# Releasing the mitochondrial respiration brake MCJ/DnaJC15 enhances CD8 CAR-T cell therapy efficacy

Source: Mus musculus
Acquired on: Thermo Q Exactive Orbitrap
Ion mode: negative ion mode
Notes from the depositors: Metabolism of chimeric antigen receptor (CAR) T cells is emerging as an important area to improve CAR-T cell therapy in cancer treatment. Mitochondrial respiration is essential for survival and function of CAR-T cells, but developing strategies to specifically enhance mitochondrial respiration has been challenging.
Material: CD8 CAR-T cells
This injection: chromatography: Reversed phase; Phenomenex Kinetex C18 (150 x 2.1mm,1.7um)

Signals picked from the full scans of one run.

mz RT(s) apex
121.030 93 1.3e5
86.025 94 9.6e4
98.025 95 1.9e5
74.025 95 1.6e5
75.009 95 2.1e5
126.965 96 4.3e5
80.917 96 2.8e5
187.098 96 2.8e5
121.030 96 1.2e5
141.017 96 6.0e5
165.019 97 2.2e5
187.098 97 5.0e5
127.001 97 5.6e5
78.919 97 2.8e5
80.917 98 2.8e5
99.006 98 5.7e4
121.030 99 1.1e5
98.025 99 1.9e5
103.004 99 1.1e5
116.972 101 5.4e4
127.001 101 5.4e5
157.087 102 1.2e5
391.571 103 8.8e4
68.014 103 1.7e5
74.025 103 1.6e5
213.077 103 1.3e5
784.150 103 1.0e5
146.966 103 1.3e5
163.953 103 9.5e4
134.047 103 1.8e5
182.046 103 7.1e4
338.101 104 2.4e5
296.066 104 1.2e5
260.096 104 8.1e4
241.072 104 5.2e4
235.974 104 5.1e5
204.124 104 3.4e5
306.094 104 8.1e4
320.110 104 7.5e4
412.138 104 6.8e4
355.073 104 4.3e5
351.102 104 3.7e5
111.009 104 3.7e5
229.108 104 3.4e5
171.066 104 2.3e5
229.135 104 1.8e5
414.154 104 1.3e5
109.041 104 1.0e5
106.041 104 1.0e5
164.072 104 5.5e4
526.165 104 2.1e5
241.085 104 8.2e4
468.164 104 7.3e4
340.117 105 4.6e5
196.025 105 2.1e5
787.854 105 1.8e5
179.035 105 1.8e5
237.077 105 1.3e5
426.154 105 8.2e4
345.119 105 5.4e4
187.098 105 5.6e5
247.119 105 3.0e5
175.098 105 2.6e5
217.003 105 1.4e5
422.122 105 1.3e5
271.070 105 1.2e5
380.112 105 6.3e4
365.182 105 6.1e4
145.087 105 4.2e5
143.071 105 4.1e5
274.112 105 3.9e5
283.082 105 1.4e5
513.155 105 8.4e4
389.145 105 5.5e4
219.124 105 3.0e5
396.143 105 2.0e5
188.952 105 1.8e5
200.020 105 1.3e5
508.122 105 1.2e5
190.949 105 1.2e5
171.048 105 8.1e4
199.025 105 6.2e4
255.114 105 5.9e4
383.134 105 5.2e4
217.108 106 4.6e5
394.127 106 1.4e5
460.176 106 1.1e5
311.114 106 9.9e4
436.138 106 8.6e4
341.124 106 7.6e4
360.239 106 7.1e4
452.169 106 5.7e4
524.190 106 5.3e4
371.059 106 5.5e5
178.067 106 3.8e5
182.010 106 3.6e5
187.007 106 1.5e5
281.060 106 1.2e5
275.038 106 1.0e5
267.091 106 1.0e5
369.156 106 9.3e4
375.031 106 8.0e4
199.098 106 4.7e5
296.045 106 1.8e5
408.143 106 1.2e5
480.127 106 1.2e5
357.141 106 1.1e5
325.129 106 1.0e5
206.033 106 7.9e4
421.036 106 7.9e4
295.119 106 7.6e4
376.169 106 7.6e4
309.102 106 7.6e4
364.117 106 7.2e4
385.151 106 6.9e4
212.020 106 6.1e4
185.075 107 4.2e5
401.079 107 3.2e5
197.082 107 2.0e5
143.108 107 1.7e5
203.092 107 1.7e5
200.129 107 1.4e5
366.132 107 1.3e5
433.017 107 1.2e5
371.157 107 1.2e5
418.069 107 8.0e4
113.097 107 6.9e4
415.094 107 6.9e4
137.036 107 6.6e4
450.153 107 6.0e4
339.145 107 5.8e4
461.203 107 5.7e4
154.087 107 5.4e4
215.092 107 5.1e5
197.155 107 2.6e5
127.040 107 2.5e5
483.170 107 2.4e5
258.036 107 2.4e5
125.097 107 2.3e5
295.123 107 2.0e5
399.166 107 1.0e5
475.219 107 1.0e5
464.169 107 9.1e4
443.192 107 8.7e4
249.098 107 8.2e4
228.124 107 7.9e4
184.106 107 7.1e4
368.111 107 6.4e4
286.138 107 5.9e4
307.119 107 5.7e4
411.166 107 5.6e4
150.056 107 5.3e4
415.161 107 5.1e4
341.161 107 3.2e5
368.148 107 2.0e5
231.087 107 1.5e5
235.065 107 1.3e5
199.090 107 1.1e5
503.214 107 1.1e5
193.090 107 8.5e4
427.197 107 8.5e4
181.051 107 8.4e4
355.140 107 7.2e4
256.127 107 6.9e4
309.134 107 6.8e4
323.114 107 6.6e4
473.203 107 5.5e4
201.077 107 5.4e5
234.064 107 2.6e5
445.208 107 1.7e5
298.130 107 1.7e5
236.096 107 1.5e5
218.986 107 1.0e5
177.092 107 9.5e4
573.177 107 9.3e4
457.208 107 8.5e4
235.170 107 8.2e4
214.109 107 8.2e4
217.010 107 7.8e4
397.187 107 7.2e4
205.144 107 6.7e4
316.148 107 6.1e4
231.124 108 3.8e5
135.045 108 3.3e5
389.182 108 3.1e5
129.129 108 3.0e5
514.285 108 2.4e5
247.072 108 2.2e5
483.152 108 1.9e5
277.129 108 1.6e5
263.114 108 1.5e5
242.070 108 1.2e5
181.123 108 1.2e5
443.229 108 1.2e5
456.200 108 8.5e4
641.091 108 7.3e4
383.171 108 7.2e4
337.166 108 6.3e4
213.113 108 6.1e5
249.078 108 5.9e5
